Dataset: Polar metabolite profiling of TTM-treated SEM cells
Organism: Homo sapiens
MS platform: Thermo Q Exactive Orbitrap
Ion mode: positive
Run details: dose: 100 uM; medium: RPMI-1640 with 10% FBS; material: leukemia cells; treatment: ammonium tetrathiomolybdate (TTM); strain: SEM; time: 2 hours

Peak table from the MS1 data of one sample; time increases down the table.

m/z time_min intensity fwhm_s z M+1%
136.076 8.08 7.6e5 16 - -
284.077 8.08 7.2e5 66 - -
307.114 8.08 6.9e5 14 - -
215.075 8.08 6.9e5 30 - -
251.124 8.08 6.6e5 52 - -
398.073 8.08 5.3e5 16 - -
233.066 8.08 4.8e5 13 - -
335.109 8.08 4.7e5 23 - -
146.082 8.08 4.6e5 72 - -
193.083 8.08 4.6e5 20 - -
388.125 8.08 4.5e5 24 - -
333.082 8.08 4.4e5 21 - -
403.135 8.08 4.4e5 49 - -
208.046 8.08 4.3e5 17 - -
230.103 8.08 3.8e5 16 - -
190.035 8.08 3.5e5 18 - -
270.061 8.08 3.1e5 39 - -
194.066 8.08 3.1e5 32 - -
300.108 8.08 3.1e5 67 - -
227.056 8.08 3.0e5 7 - -
119.034 8.08 3.0e5 6 - -
271.129 8.08 2.8e5 13 - -
401.120 8.08 2.7e5 17 - -
347.109 8.08 2.7e5 9 - -
151.080 8.08 2.4e5 21 - -
166.072 8.10 8.3e5 30 - -
235.101 8.10 8.0e5 34 - -
175.072 8.10 6.3e5 16 - -
313.104 8.10 6.1e5 29 - -
268.082 8.10 5.6e5 32 - -
180.087 8.10 5.3e5 24 - -
254.066 8.10 5.1e5 36 - -
296.098 8.10 4.8e5 18 - -
386.109 8.10 4.2e5 30 - -
164.056 8.10 4.0e5 15 - -
361.125 8.10 4.0e5 62 - -
128.071 8.10 3.7e5 21 - -
290.270 8.10 3.4e5 121 - -
434.131 8.10 3.3e5 49 - -
285.072 8.10 2.9e5 16 - -
290.135 8.10 2.6e5 56 - -
385.125 8.10 2.6e5 11 - -
216.051 8.12 8.4e5 31 - -
183.041 8.12 6.5e5 14 - -
218.066 8.12 5.8e5 21 - -
336.130 8.12 5.2e5 64 - -
268.046 8.12 4.7e5 10 - -
253.112 8.12 4.4e5 23 - -
378.152 8.12 4.1e5 14 - -
147.077 8.12 3.8e5 15 - -
127.039 8.12 3.4e5 16 - -
330.119 8.12 3.4e5 26 - -
505.099 8.12 3.4e5 10 - -
176.056 8.12 2.7e5 10 - -
157.050 8.12 2.6e5 26 - -
240.051 8.12 2.6e5 8 - -
487.088 8.12 2.6e5 10 - -
284.088 8.12 2.3e5 9 - -
471.128 8.14 8.5e5 20 - -
125.035 8.14 5.6e5 14 - -
181.061 8.14 5.2e5 17 - -
226.093 8.14 4.0e5 16 - -
333.130 8.14 4.0e5 41 - -
326.109 8.14 3.8e5 28 - -
218.103 8.14 3.7e5 48 - -
188.056 8.14 3.3e5 66 - -
376.136 8.14 3.2e5 32 - -
372.093 8.14 3.0e5 53 - -
325.009 8.14 2.9e5 10 - -
268.093 8.14 2.6e5 7 - -
297.028 8.16 9.4e5 13 - -
337.020 8.16 8.2e5 17 - -
332.098 8.16 7.8e5 56 - -
314.088 8.16 7.3e5 39 - -
300.072 8.16 6.4e5 32 - -
172.117 8.16 4.0e5 34 - -
299.124 8.16 3.8e5 20 - -
157.134 8.16 3.7e5 122 - -
400.125 8.16 3.6e5 36 - -
304.067 8.16 3.3e5 31 - -
239.067 8.16 2.7e5 9 - -
240.098 8.16 2.6e5 35 - -
144.139 8.16 2.3e5 67 - -
239.055 8.16 1.8e5 11 - -
100.112 8.18 7.2e5 154 - -
110.024 8.18 6.9e5 21 - -
319.024 8.18 4.7e5 25 - -
376.125 8.18 4.3e5 56 - -
212.213 8.18 4.2e5 199 - -
312.072 8.18 3.3e5 15 - -
263.088 8.18 2.0e5 7 - -
289.104 8.20 8.4e5 34 - -
168.066 8.20 5.9e5 22 - -
302.054 8.20 4.8e5 29 - -
315.081 8.20 4.7e5 23 - -
265.112 8.20 4.4e5 43 - -
166.061 8.20 3.4e5 8 - -
347.118 8.20 2.9e5 17 - -
142.134 8.20 2.5e5 58 - -
236.113 8.20 2.3e5 10 - -
